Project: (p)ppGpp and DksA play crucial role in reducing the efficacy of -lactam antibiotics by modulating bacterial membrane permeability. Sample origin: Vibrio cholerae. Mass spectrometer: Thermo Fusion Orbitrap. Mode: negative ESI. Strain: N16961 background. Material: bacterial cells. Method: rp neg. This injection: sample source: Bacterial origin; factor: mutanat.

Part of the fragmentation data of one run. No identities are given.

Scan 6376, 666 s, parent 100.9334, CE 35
95.5219 806
90.4193 808
85.5435 952
82.0732 909
67.6358 961
62.8959 1000
55.9585 794
55.6511 752
54.3964 994
50.1128 863

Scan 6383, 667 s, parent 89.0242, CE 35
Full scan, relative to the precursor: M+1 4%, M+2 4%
89.0241 1000
83.8604 168
80.0020 166
72.3110 168
67.4453 187
66.5125 160
65.2979 164
62.9676 171
58.4962 217
58.4892 181
56.8805 201
51.7181 197

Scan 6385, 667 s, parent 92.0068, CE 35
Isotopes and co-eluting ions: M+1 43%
84.3647 922
81.2205 880
71.3420 887
67.9990 808
58.6840 1000
52.0283 908

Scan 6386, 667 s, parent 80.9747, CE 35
75.8321 1000
66.4471 903
59.3351 934
51.7332 882

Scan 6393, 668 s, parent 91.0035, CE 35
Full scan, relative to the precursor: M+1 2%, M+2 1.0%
75.5265 975
69.3486 881
60.6649 917
54.4488 1000
54.2712 1000
53.3849 788

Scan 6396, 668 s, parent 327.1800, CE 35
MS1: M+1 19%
327.1812 1000
186.0161 35
185.0166 81
185.0078 524
184.0153 153
183.0119 124

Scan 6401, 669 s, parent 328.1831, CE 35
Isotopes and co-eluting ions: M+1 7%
328.1822 1000
187.0194 16
186.0106 174
185.0168 65
185.0078 307
184.0154 47
68.9954 15

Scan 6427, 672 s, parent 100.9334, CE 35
78.4925 998
73.2393 959
69.3207 1000
58.6665 757
55.0014 782

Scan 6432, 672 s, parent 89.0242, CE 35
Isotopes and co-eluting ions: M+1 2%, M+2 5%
89.0241 1000
86.7513 128
70.2405 123
63.2074 144
57.0440 117
55.8377 116
51.6914 111

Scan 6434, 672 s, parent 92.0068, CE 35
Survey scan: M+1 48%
74.8091 876
66.6080 957
63.2955 910
62.8268 826
58.2141 1000
55.8695 843
50.2382 841

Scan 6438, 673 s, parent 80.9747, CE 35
58.7197 935
58.4133 911
57.0644 841
53.7680 1000

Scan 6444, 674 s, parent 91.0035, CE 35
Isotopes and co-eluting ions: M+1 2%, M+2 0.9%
87.8752 917
69.8631 1000
56.8611 866

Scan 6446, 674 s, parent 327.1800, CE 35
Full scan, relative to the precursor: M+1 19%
327.1814 1000
242.9863 22
186.0248 24
186.0157 127
185.0166 62
185.0078 448
184.0149 112
183.0119 107

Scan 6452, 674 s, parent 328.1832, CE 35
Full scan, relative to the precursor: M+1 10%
328.1822 1000
243.9211 15
196.9617 13
187.0179 38
186.0098 129
185.0161 50
185.0078 238
184.0149 24
183.0109 25
180.9883 14
112.9850 23
104.9382 11
88.9212 13
80.0498 11

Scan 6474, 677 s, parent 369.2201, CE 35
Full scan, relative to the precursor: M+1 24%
347.9994 191
264.9900 348
244.9844 410
216.9894 387
200.0998 221
196.1828 179
178.9920 216
150.0141 244
150.0063 267
121.0130 196
107.8897 181
96.9693 863
86.0929 183
78.9588 1000
64.9507 193
61.0463 174

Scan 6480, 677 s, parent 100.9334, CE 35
98.2444 843
86.7271 829
85.1359 817
84.5499 934
79.8057 911
72.9207 851
70.8011 1000
68.6992 754
64.4671 842

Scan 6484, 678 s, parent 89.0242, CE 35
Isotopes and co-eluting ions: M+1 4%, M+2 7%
89.0240 1000
70.0608 146
61.1916 142
60.3801 169
54.8158 140
50.2155 135

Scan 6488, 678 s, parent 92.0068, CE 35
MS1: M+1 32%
88.5065 982
84.7453 966
84.4541 855
64.3552 888
60.5031 873
58.2465 1000

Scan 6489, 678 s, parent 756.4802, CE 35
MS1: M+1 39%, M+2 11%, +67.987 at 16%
688.4919 413
281.2487 69
255.2328 377
254.2205 40
253.2171 1000

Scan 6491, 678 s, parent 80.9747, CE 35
65.4989 1000
58.2642 955

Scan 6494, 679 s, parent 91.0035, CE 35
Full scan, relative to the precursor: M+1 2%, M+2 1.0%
79.5459 846
71.3531 868
69.1286 1000
66.7720 979
66.0226 985
56.4589 837
55.6236 881

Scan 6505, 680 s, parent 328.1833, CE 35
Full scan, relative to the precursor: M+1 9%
328.1821 1000
211.0812 46
206.2132 40
201.1391 51
187.0188 66
186.0111 164
185.0158 70
185.0073 281
184.0155 56
166.9573 45
140.0477 43
112.9849 74
79.0387 49
68.9953 73

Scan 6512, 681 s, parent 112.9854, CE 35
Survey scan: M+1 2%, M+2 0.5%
68.9955 1000

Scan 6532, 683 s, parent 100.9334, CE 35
91.0064 1000
66.9834 857
64.9305 877

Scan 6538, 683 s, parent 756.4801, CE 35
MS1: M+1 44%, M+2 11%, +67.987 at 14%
688.4919 362
255.2328 386
253.2171 1000

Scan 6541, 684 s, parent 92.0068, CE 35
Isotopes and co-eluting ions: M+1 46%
76.1860 847
70.7372 902
63.7479 842
59.0804 1000
57.7066 851

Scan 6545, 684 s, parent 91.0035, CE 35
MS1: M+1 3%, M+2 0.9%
83.4244 833
83.1424 829
82.0033 793
64.8661 1000
64.2871 811
59.4495 953
55.7838 771
52.3163 753

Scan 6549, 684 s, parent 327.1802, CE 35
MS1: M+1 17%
327.1808 1000
242.9858 144
186.0242 27
186.0152 75
185.0077 468
184.0149 142
183.0118 99

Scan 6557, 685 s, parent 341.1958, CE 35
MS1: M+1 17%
341.1970 1000
293.6902 19
280.9852 30
236.9955 139
216.9892 143
212.1871 21
199.0232 48
186.0155 28
185.0170 55
185.0078 368
184.0150 127
183.0118 91
178.9712 19
171.9997 21
96.8933 17

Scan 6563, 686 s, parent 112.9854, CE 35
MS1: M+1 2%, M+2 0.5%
68.9955 1000

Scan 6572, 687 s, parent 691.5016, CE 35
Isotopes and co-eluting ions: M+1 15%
691.5095 373
454.2836 56
257.2395 205
256.2378 291
256.2249 83
255.2338 241
255.2229 355
254.2206 993
253.2171 1000
227.2014 192
225.1855 203
152.9952 71
140.0112 91
78.9585 66

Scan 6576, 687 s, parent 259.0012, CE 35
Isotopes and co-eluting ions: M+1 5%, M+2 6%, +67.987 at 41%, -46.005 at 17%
249.8819 99
192.9609 122
174.9984 570
154.9920 1000
150.0064 184
138.9502 129
110.0768 100
53.9427 97

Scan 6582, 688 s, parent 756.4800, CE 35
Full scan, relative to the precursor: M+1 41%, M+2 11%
688.4919 462
255.2327 366
253.2171 1000

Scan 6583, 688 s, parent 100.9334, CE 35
62.6193 757
61.1466 1000
60.7438 908
50.5371 739

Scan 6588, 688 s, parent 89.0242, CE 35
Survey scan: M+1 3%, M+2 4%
89.0241 1000
83.8690 130
57.9016 125
57.0294 126

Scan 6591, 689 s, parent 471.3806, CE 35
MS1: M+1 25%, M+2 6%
471.3869 1000
464.9019 865
421.8674 890
254.7230 851
190.0706 873
102.0556 984
78.0844 861
61.9879 927
61.0222 976
57.0884 808

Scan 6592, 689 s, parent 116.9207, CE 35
100.9255 73
99.9255 1000
73.0291 50

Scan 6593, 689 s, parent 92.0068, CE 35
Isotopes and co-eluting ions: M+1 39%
84.7364 773
83.6217 820
78.8403 944
78.3522 815
73.2442 1000
58.3897 716
50.5163 795

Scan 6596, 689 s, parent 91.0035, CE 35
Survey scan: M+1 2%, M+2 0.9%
86.0851 882
85.1417 951
67.3691 993
63.8472 942
63.2650 1000
62.9908 951
56.1850 829
55.6458 978
54.7668 885
53.3462 837
52.1317 996

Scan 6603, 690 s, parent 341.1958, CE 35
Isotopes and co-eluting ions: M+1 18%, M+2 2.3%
341.1968 1000
236.9959 32
216.9891 40
185.0165 76
185.0077 542
184.0153 162
183.0118 137
171.9996 23

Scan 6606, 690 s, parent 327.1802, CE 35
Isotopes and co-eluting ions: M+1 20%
327.1809 1000
250.2999 27
242.9858 204
192.0237 28
186.0154 81
185.0165 75
185.0077 528
184.0151 138
183.0117 75
149.0913 28
118.1070 32
63.9647 26

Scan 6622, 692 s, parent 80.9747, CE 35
75.2451 672
69.5357 1000
69.4846 676
67.2712 749
62.6942 623
55.1693 720
54.9424 656

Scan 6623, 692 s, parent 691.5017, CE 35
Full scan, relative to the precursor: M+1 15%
691.5083 374
339.2000 72
258.2411 63
257.2393 189
256.2378 279
256.2249 72
255.2339 273
255.2230 406
254.2206 1000
253.2172 992
227.2014 125
225.1857 256
140.0111 70
78.9587 55

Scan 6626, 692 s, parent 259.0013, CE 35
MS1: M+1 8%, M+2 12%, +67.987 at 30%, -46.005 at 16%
246.2911 124
224.0555 128
174.9983 777
154.9922 1000
133.1189 105
69.0582 109

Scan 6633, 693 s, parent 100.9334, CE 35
84.8291 890
84.1346 920
58.2016 1000
56.7714 872

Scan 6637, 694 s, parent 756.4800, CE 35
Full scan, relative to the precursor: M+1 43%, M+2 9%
688.4919 356
255.2328 336
253.2171 1000

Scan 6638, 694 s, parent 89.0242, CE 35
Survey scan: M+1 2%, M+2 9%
89.0242 1000
79.4788 163
67.0494 143
63.7127 134

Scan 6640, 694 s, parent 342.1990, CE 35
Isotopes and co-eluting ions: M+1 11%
342.1979 1000
186.0105 172
185.0161 50
185.0076 350
184.0147 36
165.8811 19
147.8698 17
108.8487 19
103.0803 19
89.0777 21

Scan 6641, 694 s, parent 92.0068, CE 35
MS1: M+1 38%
90.1110 950
87.9240 915
86.1119 885
85.0214 943
85.0167 836
84.9610 969
84.0197 886
78.9055 764
75.0657 976
69.9689 995
69.0239 918
65.0963 828
65.0696 877
60.9744 807
58.0494 894
56.9429 896
56.8960 785
56.0031 856
54.0606 780
54.0422 822
54.0217 966
53.9173 1000
53.9065 905
52.0187 752
51.9806 910

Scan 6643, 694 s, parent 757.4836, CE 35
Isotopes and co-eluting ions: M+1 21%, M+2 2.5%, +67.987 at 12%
689.4952 542
688.4917 118
256.2360 174
255.2328 360
254.2205 537
253.2171 1000
140.0113 48

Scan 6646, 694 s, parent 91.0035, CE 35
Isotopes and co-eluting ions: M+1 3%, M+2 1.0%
83.7277 904
81.2540 899
77.7387 962
72.2983 1000
